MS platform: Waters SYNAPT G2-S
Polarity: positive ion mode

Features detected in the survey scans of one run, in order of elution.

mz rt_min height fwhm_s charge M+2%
211.094 2.18 2.7e3 12 - -
379.099 2.18 2.7e3 17 - -
365.082 2.18 2.4e3 24 - -
191.106 2.18 2.1e3 62 - -
399.125 2.26 2.1e4 17 - -
188.106 2.26 1.6e4 25 - -
393.077 2.26 1.4e4 29 - -
192.103 2.26 1.4e4 17 - -
423.124 2.26 1.0e4 13 1 -
225.073 2.26 7.2e3 20 - -
179.070 2.26 5.8e3 29 - -
225.123 2.26 5.1e3 17 - -
381.078 2.26 5.0e3 46 - -
235.057 2.26 4.3e3 22 - -
214.087 2.26 3.1e3 42 - -
313.124 2.26 3.0e3 17 - -
285.128 2.26 2.7e3 34 - -
276.085 2.26 2.7e3 29 - -
181.085 2.26 2.3e3 49 - -
325.125 2.26 2.3e3 37 - -
387.161 2.26 2.2e3 29 - -
243.133 2.32 1.7e5 20 - -
130.050 2.32 1.2e5 12 - -
226.107 2.32 2.9e4 20 - -
129.066 2.32 1.9e4 20 - -
248.090 2.32 1.9e4 12 - -
130.065 2.32 1.7e4 17 - -
263.102 2.32 1.6e4 32 - -
220.060 2.32 1.4e4 20 - -
136.076 2.32 1.3e4 12 - -
401.140 2.32 1.1e4 17 - -
247.107 2.32 1.1e4 20 - -
134.060 2.32 9.9e3 17 - -
207.065 2.32 7.9e3 17 - -
158.059 2.32 6.6e3 17 - -
174.054 2.32 3.5e3 17 - -
118.065 2.40 3.2e5 15 - -
287.099 2.40 3.1e5 15 - -
202.047 2.40 1.9e5 24 - -
265.116 2.40 1.2e5 15 1 5
